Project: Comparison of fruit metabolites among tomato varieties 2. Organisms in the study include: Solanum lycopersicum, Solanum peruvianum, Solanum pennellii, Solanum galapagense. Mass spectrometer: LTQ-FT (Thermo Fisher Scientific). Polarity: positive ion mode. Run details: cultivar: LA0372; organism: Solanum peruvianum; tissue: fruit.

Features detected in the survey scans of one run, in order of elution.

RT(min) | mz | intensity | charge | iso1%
25.46 | 539.626 | 1.0e4 | - | -
25.49 | 541.264 | 2.1e4 | - | -
25.49 | 612.207 | 5.7e3 | - | -
25.53 | 314.139 | 3.4e4 | - | -
25.53 | 207.159 | 1.4e4 | - | -
25.53 | 239.212 | 1.4e4 | - | -
25.53 | 469.347 | 5.7e3 | - | -
25.56 | 195.088 | 1.0e4 | - | -
25.59 | 539.612 | 1.2e4 | - | -
25.59 | 324.207 | 7.7e3 | - | -
25.66 | 965.457 | 6.1e4 | - | -
25.66 | 142.097 | 5.9e4 | - | -
25.70 | 541.281 | 2.6e4 | - | -
25.73 | 609.290 | 2.7e4 | 1 | 40
25.73 | 541.615 | 9.0e3 | - | -
25.76 | 469.353 | 2.6e4 | - | -
25.76 | 812.419 | 9.8e3 | - | -
25.79 | 224.186 | 1.9e4 | - | -
25.79 | 892.400 | 1.7e4 | - | -
25.82 | 359.750 | 1.4e4 | - | -
25.82 | 217.040 | 7.9e3 | - | -
25.85 | 523.253 | 4.8e4 | - | -
25.85 | 269.810 | 1.1e4 | - | -
25.89 | 541.280 | 2.6e4 | - | -
25.89 | 195.088 | 9.6e3 | - | -
25.92 | 540.603 | 1.3e4 | - | -
25.95 | 376.043 | 2.2e4 | - | -
25.99 | 142.097 | 5.9e4 | - | -
25.99 | 143.118 | 1.1e4 | - | -
26.02 | 294.264 | 1.1e4 | - | -
26.06 | 236.184 | 5.5e4 | - | -
26.06 | 377.042 | 5.1e4 | 1 | 13
26.12 | 309.997 | 1.2e4 | - | -
26.15 | 249.206 | 3.0e4 | - | -
26.15 | 469.353 | 2.6e4 | - | -
26.18 | 627.269 | 5.7e4 | 1 | 34
26.18 | 922.410 | 4.2e4 | 1 | 55
26.18 | 1125.685 | 8.0e3 | - | -
26.21 | 236.184 | 5.5e4 | - | -
26.24 | 551.351 | 7.6e3 | - | -
26.24 | 641.269 | 5.5e3 | - | -
26.27 | 324.207 | 8.4e3 | - | -
26.30 | 142.097 | 5.5e4 | - | -
26.30 | 314.140 | 3.2e4 | - | -
26.30 | 545.943 | 1.1e4 | - | -
26.34 | 266.232 | 3.5e4 | - | -
26.34 | 379.042 | 4.5e3 | - | -
26.40 | 224.186 | 1.4e4 | - | -
26.44 | 249.206 | 2.5e4 | - | -
26.44 | 198.185 | 1.5e4 | - | -
26.44 | 269.811 | 9.1e3 | - | -
26.44 | 378.045 | 7.7e3 | - | -
26.47 | 142.098 | 5.0e4 | - | -
26.47 | 1120.727 | 1.0e4 | - | -
26.50 | 625.274 | 5.9e3 | - | -
26.54 | 249.206 | 2.5e4 | - | -
26.57 | 540.938 | 1.1e4 | - | -
26.61 | 377.046 | 5.2e3 | - | -
26.64 | 380.041 | 5.7e3 | - | -
26.64 | 236.181 | 5.2e3 | - | -
26.68 | 625.254 | 3.0e4 | - | -
26.68 | 539.627 | 1.1e4 | - | -
26.75 | 810.879 | 8.9e3 | - | -
26.75 | 236.114 | 8.6e3 | - | -
26.78 | 266.232 | 3.5e4 | - | -
26.78 | 224.186 | 1.6e4 | - | -
26.78 | 239.212 | 1.5e4 | - | -
26.81 | 249.206 | 3.0e4 | - | -
26.81 | 359.746 | 1.1e4 | - | -
26.85 | 379.033 | 8.3e3 | - | -
26.85 | 1101.660 | 7.8e3 | - | -
26.85 | 1123.641 | 5.2e3 | - | -
26.88 | 142.097 | 6.1e4 | - | -
26.88 | 294.264 | 1.1e4 | - | -
26.88 | 267.236 | 5.1e3 | - | -
26.92 | 541.615 | 7.4e3 | - | -
26.95 | 551.351 | 9.1e3 | - | -
26.99 | 625.254 | 3.0e4 | 1 | 44
27.02 | 309.998 | 1.4e4 | - | -
27.02 | 610.211 | 8.0e3 | - | -
27.06 | 625.275 | 4.8e3 | - | -
27.06 | 612.207 | 4.4e3 | - | -
27.16 | 143.118 | 1.1e4 | - | -
27.16 | 380.042 | 5.2e3 | - | -
27.19 | 641.248 | 4.0e4 | - | -
27.19 | 1120.725 | 1.1e4 | - | -
27.19 | 359.750 | 9.9e3 | - | -
27.23 | 198.185 | 1.2e4 | - | -
27.23 | 1125.679 | 9.0e3 | - | -
27.26 | 812.418 | 1.1e4 | - | -
27.26 | 195.087 | 8.6e3 | - | -
27.26 | 236.114 | 8.1e3 | - | -
27.26 | 324.207 | 7.8e3 | - | -
27.33 | 142.097 | 5.7e4 | - | -
27.33 | 249.206 | 2.9e4 | - | -
27.33 | 610.210 | 9.6e3 | - | -
27.33 | 294.264 | 8.7e3 | - | -
27.37 | 526.206 | 3.6e4 | - | -
27.37 | 541.280 | 3.5e4 | - | -
27.40 | 269.809 | 1.0e4 | - | -
27.40 | 198.185 | 9.4e3 | - | -
27.43 | 269.813 | 9.1e3 | - | -
27.43 | 143.060 | 7.4e3 | - | -
27.43 | 379.032 | 4.7e3 | - | -
27.47 | 379.038 | 6.8e4 | - | -
27.47 | 359.745 | 1.0e4 | - | -
27.47 | 810.876 | 9.4e3 | - | -
27.50 | 215.850 | 7.5e3 | - | -
27.60 | 266.232 | 3.1e4 | - | -
27.60 | 181.086 | 2.2e4 | - | -
27.63 | 308.000 | 1.5e4 | - | -
27.67 | 469.353 | 3.1e4 | - | -
27.67 | 609.289 | 2.5e4 | - | -
27.67 | 239.212 | 1.6e4 | - | -
27.67 | 539.623 | 1.3e4 | - | -
27.67 | 224.185 | 1.3e4 | - | -
27.70 | 222.112 | 3.1e4 | - | -
27.76 | 294.263 | 1.1e4 | - | -
27.76 | 143.101 | 5.1e3 | - | -
27.80 | 143.118 | 1.1e4 | - | -
27.83 | 249.206 | 3.3e4 | - | -
27.86 | 378.045 | 6.4e3 | - | -
27.90 | 266.232 | 2.8e4 | - | -
28.00 | 236.184 | 4.9e4 | - | -
28.00 | 198.185 | 1.3e4 | - | -
28.00 | 376.050 | 4.0e3 | - | -
28.03 | 609.289 | 2.5e4 | - | -
28.03 | 199.029 | 8.7e3 | - | -
28.03 | 810.932 | 8.6e3 | - | -
28.03 | 610.210 | 8.1e3 | - | -
28.07 | 541.614 | 7.1e3 | - | -
28.10 | 376.041 | 2.5e4 | - | -
28.10 | 359.748 | 9.8e3 | - | -
28.10 | 812.411 | 6.5e3 | - | -
28.13 | 142.098 | 4.3e4 | - | -
28.13 | 382.029 | 1.5e4 | - | -
28.13 | 545.943 | 1.0e4 | - | -
28.17 | 1101.659 | 1.0e4 | - | -
28.20 | 239.212 | 1.1e4 | - | -
28.23 | 309.997 | 1.5e4 | - | -
28.26 | 546.277 | 8.7e3 | - | -
28.26 | 391.284 | 7.1e3 | - | -
28.30 | 142.098 | 5.3e4 | - | -
28.30 | 266.232 | 3.1e4 | - | -
28.30 | 324.207 | 7.8e3 | - | -
28.32 | 478.337 | 4.6e4 | - | -
28.32 | 379.032 | 4.7e3 | - | -
28.35 | 551.351 | 8.6e3 | - | -
28.41 | 460.326 | 5.4e4 | - | -
28.41 | 142.098 | 4.4e4 | - | -
28.45 | 207.159 | 1.1e4 | - | -
28.51 | 142.097 | 5.2e4 | - | -
28.51 | 541.616 | 7.4e3 | - | -
28.51 | 380.041 | 5.3e3 | - | -
28.58 | 812.418 | 1.1e4 | - | -
28.58 | 810.932 | 8.3e3 | - | -
28.61 | 199.029 | 6.3e3 | - | -
28.64 | 359.751 | 1.1e4 | - | -
28.64 | 377.035 | 5.0e3 | - | -
28.71 | 249.206 | 3.4e4 | 1 | 23
28.71 | 266.232 | 3.4e4 | - | -
28.71 | 541.280 | 3.1e4 | - | -
28.71 | 143.118 | 1.1e4 | - | -
28.71 | 539.629 | 1.0e4 | - | -
28.71 | 539.613 | 1.0e4 | - | -
28.71 | 195.088 | 9.1e3 | - | -
28.71 | 1118.685 | 8.9e3 | - | -
28.71 | 271.188 | 5.6e3 | - | -
28.75 | 810.377 | 1.4e4 | - | -
28.75 | 207.159 | 9.5e3 | - | -
28.78 | 224.186 | 1.5e4 | - | -
28.78 | 143.060 | 5.7e3 | - | -
28.85 | 379.038 | 6.0e4 | - | -
28.88 | 249.206 | 2.5e4 | - | -
28.88 | 308.000 | 1.5e4 | - | -
28.88 | 239.212 | 1.2e4 | - | -
28.95 | 359.745 | 1.1e4 | - | -
28.99 | 142.097 | 5.2e4 | - | -
29.02 | 609.290 | 2.5e4 | - | -
29.02 | 1125.678 | 8.8e3 | - | -
29.05 | 469.353 | 2.9e4 | - | -
29.05 | 818.410 | 1.6e4 | - | -
29.05 | 269.811 | 1.2e4 | - | -
29.05 | 294.264 | 1.0e4 | - | -
29.05 | 207.159 | 1.0e4 | - | -
29.05 | 378.045 | 4.3e3 | - | -
29.09 | 224.186 | 1.4e4 | - | -
29.16 | 142.098 | 3.7e4 | - | -
29.16 | 359.740 | 7.8e3 | - | -
29.16 | 266.230 | 4.8e3 | - | -
29.19 | 236.184 | 5.4e4 | - | -
29.19 | 269.812 | 9.2e3 | - | -
29.25 | 249.206 | 3.1e4 | - | -
29.29 | 359.751 | 9.7e3 | - | -
29.32 | 379.042 | 4.5e3 | - | -
29.35 | 381.035 | 2.0e4 | - | -
29.35 | 539.625 | 1.1e4 | - | -
29.35 | 625.274 | 7.9e3 | - | -
29.39 | 810.877 | 1.1e4 | - | -
29.39 | 380.036 | 8.4e3 | - | -
